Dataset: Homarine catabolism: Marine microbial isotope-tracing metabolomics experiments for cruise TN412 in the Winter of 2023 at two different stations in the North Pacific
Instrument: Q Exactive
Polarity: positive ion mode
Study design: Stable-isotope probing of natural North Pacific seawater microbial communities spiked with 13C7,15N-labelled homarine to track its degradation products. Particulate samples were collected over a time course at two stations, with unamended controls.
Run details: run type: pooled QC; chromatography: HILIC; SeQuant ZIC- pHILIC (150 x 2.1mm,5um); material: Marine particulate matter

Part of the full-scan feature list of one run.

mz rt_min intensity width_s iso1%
112.062 9.33 3.2e4 12 -
282.030 9.33 3.0e4 14 -
228.134 9.36 7.4e4 16 -
112.051 9.36 3.9e4 8 -
130.086 9.37 7.7e4 13 -
269.011 9.37 6.7e4 38 -
239.022 9.39 1.4e5 44 -
198.124 9.39 7.9e4 16 -
168.066 9.39 3.8e4 18 -
159.016 9.40 3.1e4 5 -
113.109 9.43 1.2e5 4 -
240.022 9.43 5.5e4 27 -
165.152 9.43 5.4e4 10 -
102.128 9.43 3.1e4 22 -
210.145 9.45 2.9e5 12 -
209.142 9.45 9.0e4 13 -
368.098 9.45 3.4e4 19 -
134.081 9.45 3.1e4 24 -
99.067 9.46 3.0e5 4 -
154.098 9.46 3.0e5 4 -
126.066 9.46 2.9e5 3 -
117.066 9.46 2.7e5 4 -
113.071 9.46 2.7e5 5 -
74.061 9.46 2.1e5 126 -
156.077 9.46 2.0e5 4 -
85.077 9.46 1.9e5 6 -
128.082 9.46 1.7e5 4 -
232.120 9.46 1.6e5 7 -
165.114 9.46 1.5e5 5 -
116.082 9.46 1.4e5 5 -
130.098 9.46 1.3e5 5 -
153.077 9.46 1.3e5 5 -
89.072 9.46 1.3e5 4 -
113.083 9.46 1.2e5 6 -
145.097 9.46 1.2e5 5 -
131.082 9.46 1.2e5 6 -
115.087 9.46 1.2e5 4 -
100.040 9.46 1.2e5 6 -
87.092 9.46 1.1e5 5 -
96.056 9.46 9.9e4 9 -
142.061 9.46 9.1e4 7 -
87.056 9.46 9.0e4 6 -
129.066 9.46 8.5e4 7 -
183.088 9.46 8.4e4 6 -
141.066 9.46 7.4e4 6 -
195.123 9.46 5.9e4 9 -
144.077 9.46 5.6e4 4 -
95.050 9.46 5.6e4 6 -
69.045 9.46 5.3e4 8 -
103.051 9.46 4.9e4 17 -
72.045 9.46 3.3e4 23 -
114.055 9.46 3.3e4 5 -
60.058 9.46 3.2e4 5 -
245.150 9.46 2.9e4 17 -
163.098 9.48 2.8e5 6 -
125.071 9.48 2.6e5 7 -
152.082 9.48 2.4e5 3 -
125.082 9.48 2.3e5 7 -
138.066 9.48 2.1e5 5 -
155.093 9.48 2.1e5 6 -
108.056 9.48 2.0e5 5 -
161.082 9.48 2.0e5 6 -
170.093 9.48 2.0e5 6 -
166.098 9.48 1.9e5 5 -
178.108 9.48 1.9e5 7 -
167.093 9.48 1.8e5 3 -
176.093 9.48 1.8e5 5 -
111.056 9.48 1.7e5 5 -
208.119 9.48 1.6e5 6 -
181.109 9.48 1.6e5 6 -
100.051 9.48 1.5e5 6 -
114.067 9.48 1.5e5 5 -
206.104 9.48 1.5e5 6 -
217.120 9.48 1.5e5 6 -
139.098 9.48 1.4e5 4 -
111.092 9.48 1.3e5 3 -
188.093 9.48 1.3e5 6 -
127.087 9.48 1.3e5 4 -
139.087 9.48 1.3e5 6 -
124.051 9.48 1.2e5 7 -
197.104 9.48 1.2e5 6 -
195.088 9.48 1.1e5 8 -
189.114 9.48 1.0e5 6 -
137.071 9.48 9.4e4 5 -
233.114 9.48 8.9e4 5 -
234.135 9.48 8.3e4 6 -
107.061 9.48 7.0e4 5 -
244.119 9.48 6.9e4 9 -
236.114 9.48 6.6e4 10 -
162.077 9.48 5.0e4 7 -
121.076 9.48 4.7e4 8 -
230.140 9.48 4.7e4 5 -
219.135 9.48 4.6e4 6 -
206.140 9.48 4.2e4 7 -
130.061 9.48 3.1e4 7 -
124.898 9.49 4.6e4 18 -
215.088 9.49 3.0e4 6 -
283.973 9.49 2.9e4 10 -
109.076 9.52 1.9e5 6 -
112.051 9.52 1.0e5 7 -
120.056 9.52 6.9e4 6 -
231.135 9.52 6.7e4 10 -
85.040 9.52 6.6e4 12 -
127.050 9.52 6.2e4 18 -
414.120 9.52 5.9e4 13 -
110.097 9.52 5.6e4 29 -
288.862 9.52 4.3e4 18 -
302.935 9.52 3.1e4 5 -
230.248 9.52 3.1e4 67 -
113.110 9.54 1.2e5 7 -
112.175 9.54 3.0e4 25 -
94.546 9.55 8.8e4 6 -
467.726 9.55 4.7e4 22 -
224.095 9.55 4.4e4 15 -
402.712 9.55 4.0e4 11 -
151.035 9.55 3.2e4 95 -
340.348 9.55 3.1e4 53 -
96.045 9.57 3.2e4 35 -
315.833 9.59 6.0e4 20 -
246.993 9.59 5.4e4 22 -
146.081 9.60 1.1e5 14 -
89.080 9.60 4.9e4 14 -
109.102 9.60 4.0e4 22 -
511.892 9.60 3.7e4 19 -
228.982 9.62 5.8e4 20 -
244.878 9.62 5.1e4 21 -
525.651 9.62 3.2e4 16 -
465.729 9.62 3.1e4 9 -
182.067 9.62 3.1e4 19 -
61.040 9.63 2.6e5 7 -
242.880 9.63 9.5e4 20 -
170.118 9.63 8.8e4 13 -
248.991 9.63 6.2e4 21 -
581.577 9.63 5.4e4 20 -
603.746 9.63 5.3e4 11 -
223.064 9.63 5.1e4 9 -
240.882 9.63 5.1e4 19 -
607.742 9.63 5.0e4 11 -
341.831 9.63 4.7e4 20 -
302.802 9.63 4.1e4 16 -
174.113 9.63 4.0e4 30 -
172.097 9.63 3.0e4 23 -
317.831 9.65 7.9e4 16 -
95.050 9.65 7.5e4 7 -
281.909 9.65 6.4e4 21 -
101.026 9.65 6.0e4 63 -
310.890 9.65 5.4e4 15 -
339.833 9.65 4.8e4 20 -
579.578 9.65 4.6e4 17 -
199.181 9.65 3.2e4 29 -
283.907 9.66 1.2e5 22 16
300.804 9.66 9.3e4 19 -
114.987 9.66 8.9e4 16 -
605.744 9.66 5.8e4 12 -
401.753 9.66 5.0e4 15 -
265.177 9.66 3.9e4 52 -
404.710 9.66 3.1e4 19 -
95.044 9.68 1.0e5 51 -
506.793 9.68 5.0e4 14 -
143.930 9.68 4.2e4 13 -
135.102 9.68 3.6e4 46 -
82.538 9.69 2.0e5 29 -
158.118 9.69 1.6e5 12 -
395.759 9.69 1.2e5 18 -
204.965 9.69 1.2e5 23 -
298.806 9.69 9.0e4 21 -
508.791 9.69 5.4e4 13 -
145.927 9.69 4.9e4 19 -
469.724 9.69 4.1e4 24 -
504.796 9.69 3.3e4 11 -
296.808 9.69 3.3e4 15 -
319.828 9.69 3.2e4 14 -
152.071 9.71 2.0e5 24 -
122.085 9.71 1.9e5 11 -
397.757 9.71 1.6e5 19 13
113.110 9.71 1.4e5 5 -
202.967 9.71 9.9e4 26 -
116.985 9.71 8.7e4 18 -
207.069 9.71 7.8e4 10 -
188.952 9.71 6.0e4 21 -
312.888 9.71 5.9e4 12 -
442.192 9.71 5.5e4 14 -
583.574 9.71 4.2e4 19 -
216.095 9.71 3.9e4 33 -
121.088 9.71 3.4e4 7 -
585.573 9.71 3.4e4 10 -
285.904 9.72 7.5e4 21 -
222.113 9.72 3.4e4 40 -
393.761 9.72 3.0e4 20 -
194.118 9.74 1.3e5 244 -
91.543 9.74 4.1e4 21 -
260.891 9.74 3.8e4 21 -
510.790 9.74 3.0e4 14 -
115.095 9.74 2.9e4 63 -
114.055 9.74 2.9e4 12 -
121.040 9.75 9.4e4 10 -
366.051 9.75 7.3e4 9 -
229.978 9.75 6.4e4 23 -
187.955 9.75 4.4e4 25 -
117.068 9.75 4.0e4 10 -
217.107 9.75 3.2e4 40 -
226.053 9.75 2.9e4 38 -
93.045 9.77 5.6e4 13 -
225.079 9.77 4.8e4 13 -
121.081 9.77 3.8e4 9 -
226.984 9.80 5.3e4 24 -
163.076 9.80 3.6e4 33 -
412.941 9.80 3.6e4 24 -
284.099 9.80 3.5e4 10 -
114.559 9.80 2.8e4 7 -
107.071 9.82 3.5e4 60 -
236.074 9.82 3.2e4 21 -
306.860 9.82 3.1e4 9 -
143.082 9.83 2.2e5 12 -
244.944 9.83 9.4e4 15 25
198.089 9.83 5.6e4 12 -
183.161 9.83 3.8e4 50 -
300.937 9.83 3.1e4 9 -
234.185 9.83 3.1e4 37 -
167.107 9.83 2.9e4 9 -
113.110 9.85 1.1e5 14 -
302.935 9.85 4.2e4 8 -
247.836 9.85 2.9e4 6 -
187.108 9.85 2.8e4 26 -
347.887 9.87 3.9e4 8 -
112.051 9.88 3.9e4 12 -
124.898 9.88 3.3e4 18 -
186.113 9.90 5.0e4 14 -
178.108 9.90 3.3e4 14 -
150.027 9.90 3.2e4 49 -
112.421 9.90 3.2e4 33 -
154.072 9.91 1.8e5 11 -
144.102 9.91 1.6e5 13 -
242.947 9.91 7.0e4 20 -
96.045 9.91 3.2e4 20 -
285.971 9.91 3.2e4 19 -
141.005 9.93 4.0e4 9 -
128.082 9.93 3.3e4 28 -
185.920 9.93 3.1e4 14 -
179.074 9.94 6.1e4 13 -
120.066 9.94 4.4e4 13 -
352.981 9.96 3.2e4 18 -
124.004 9.96 3.0e4 20 -
94.546 9.97 8.7e4 35 -
416.178 9.97 8.2e4 15 -
95.050 9.97 5.4e4 5 -
354.099 9.97 4.0e4 21 -
185.077 9.97 3.6e4 18 -
73.066 9.97 3.5e4 10 -
102.022 9.99 9.2e4 67 -
109.082 9.99 7.1e4 11 -
175.152 9.99 4.2e4 13 -
197.995 9.99 3.6e4 19 -
226.180 9.99 2.9e4 32 -
143.049 10.00 1.8e5 78 -
338.056 10.00 3.1e4 19 -
297.049 10.00 2.9e4 26 -
313.000 10.02 1.2e5 22 34
146.081 10.02 8.9e4 17 -
152.074 10.02 6.7e4 10 -
123.007 10.02 4.1e4 16 -
165.067 10.04 2.6e5 46 -
239.022 10.04 2.5e5 23 -
122.007 10.04 1.7e5 20 -
275.091 10.04 1.6e5 30 16
91.055 10.04 1.6e5 66 -
161.063 10.04 1.6e5 12 -
182.094 10.04 1.4e5 11 -
241.019 10.04 9.8e4 26 -
146.980 10.04 9.1e4 26 -
226.022 10.04 5.3e4 16 -
274.057 10.04 5.3e4 15 -
120.972 10.04 4.1e4 15 -
60.058 10.04 3.9e4 14 -
221.023 10.04 3.5e4 15 -
339.265 10.04 3.1e4 19 -
112.175 10.04 3.1e4 14 -
177.058 10.04 2.9e4 9 -
216.006 10.05 4.5e4 24 -
223.987 10.05 4.5e4 19 -
333.082 10.05 4.0e4 17 -
206.140 10.05 2.8e4 10 -
237.987 10.07 1.2e5 20 -
134.081 10.07 9.4e4 13 -
141.005 10.07 3.7e4 9 -
88.076 10.08 3.1e5 37 -
269.011 10.08 7.7e4 22 -
259.008 10.08 4.5e4 13 -
172.133 10.08 4.1e4 19 -
144.085 10.08 3.5e4 8 -
414.981 10.08 3.3e4 20 -
219.047 10.08 3.2e4 23 -
142.052 10.10 1.7e5 40 -
158.015 10.10 1.4e5 22 -
139.018 10.10 1.4e5 102 -
312.041 10.10 1.3e5 31 -
113.110 10.10 1.1e5 12 -
152.047 10.10 4.3e4 21 -
160.013 10.10 3.8e4 23 -
396.970 10.10 3.7e4 18 -
200.042 10.10 3.5e4 22 -
355.369 10.10 3.3e4 10 -
236.954 10.10 3.1e4 12 -
86.061 10.11 2.7e5 22 -
166.086 10.11 2.4e5 12 -
183.029 10.11 1.8e5 23 -
187.144 10.11 4.5e4 50 -
197.009 10.11 3.8e4 19 -
437.997 10.11 3.5e4 20 -
144.079 10.11 3.0e4 9 -
141.001 10.14 2.5e5 56 -
84.012 10.14 2.1e5 54 -
101.026 10.14 8.9e4 33 -
125.045 10.14 6.9e4 50 -
227.018 10.14 5.3e4 20 -
118.035 10.14 5.3e4 38 -
142.002 10.14 5.0e4 21 -
203.053 10.14 4.2e4 11 -
138.974 10.14 4.1e4 10 -
255.108 10.14 3.4e4 12 -
103.051 10.14 3.0e4 9 -
143.082 10.16 2.9e5 12 -
140.004 10.16 1.9e5 21 -
97.992 10.16 1.9e5 114 -
225.021 10.16 1.6e5 22 -
83.015 10.16 1.5e5 61 -
277.089 10.16 8.9e4 11 -
199.042 10.16 8.5e4 22 -
134.106 10.16 8.1e4 9 -
95.050 10.16 7.6e4 8 -
238.988 10.16 5.3e4 18 -
272.134 10.16 3.8e4 13 -
179.997 10.16 3.7e4 17 -
94.546 10.17 8.5e4 12 -
151.042 10.17 7.1e4 12 -
136.076 10.17 6.0e4 22 -
239.985 10.17 5.2e4 18 -
245.186 10.17 3.6e4 19 -
201.039 10.17 3.5e4 26 -
501.914 10.17 3.5e4 17 -
308.990 10.17 2.9e4 19 -
127.050 10.21 3.8e4 16 -
284.197 10.21 3.2e4 7 -
195.122 10.21 2.9e4 22 -
240.022 10.22 1.1e5 27 -
242.020 10.22 4.0e4 27 -
228.232 10.22 3.9e4 54 -
60.058 10.22 3.9e4 10 -
199.998 10.24 4.8e4 14 -
217.007 10.24 4.5e4 7 -
242.987 10.24 3.8e4 9 -
198.997 10.25 1.6e5 12 -
91.055 10.25 1.5e5 82 -
139.973 10.25 3.5e4 7 -
258.985 10.25 3.3e4 7 -
257.989 10.27 4.7e4 12 -
223.097 10.27 3.9e4 46 -
61.040 10.28 2.7e5 62 -
200.994 10.28 1.0e5 10 -
216.963 10.28 5.5e4 12 -
168.044 10.28 5.4e4 66 -
259.987 10.28 5.3e4 7 -
256.987 10.28 5.1e4 10 -
148.043 10.28 4.9e4 13 -
165.055 10.28 4.8e4 15 -
157.971 10.28 3.4e4 13 -
118.050 10.28 3.1e4 6 -
102.067 10.30 7.8e4 11 -
218.960 10.30 5.3e4 10 -
112.051 10.30 4.0e4 22 -
100.051 10.30 3.8e4 13 -
195.088 10.30 3.5e4 20 -
91.543 10.30 3.4e4 7 -
182.081 10.31 1.8e5 17 -
247.101 10.33 1.6e5 10 -
95.050 10.33 8.7e4 13 -
143.030 10.33 6.2e4 76 -
226.108 10.33 4.7e4 40 -
234.929 10.33 3.8e4 18 -
153.139 10.33 3.3e4 58 -
355.368 10.33 2.9e4 7 -
112.421 10.33 2.9e4 21 -
119.069 10.34 1.2e5 260 -
142.007 10.34 8.7e4 12 -
188.092 10.34 6.8e4 8 -
176.128 10.34 6.2e4 16 -
213.094 10.34 5.4e4 52 -
250.129 10.34 4.4e4 11 -
205.041 10.34 2.8e4 7 -
110.072 10.36 2.8e5 4 -
122.072 10.36 2.6e5 4 -
137.082 10.36 2.5e5 4 -
97.077 10.36 2.3e5 3 -
140.082 10.36 2.0e5 4 -
123.067 10.36 1.6e5 5 -
136.087 10.36 1.3e5 4 -
149.082 10.36 1.2e5 5 -
113.110 10.36 1.1e5 14 -
99.067 10.36 1.0e5 6 -
179.093 10.36 9.9e4 10 -
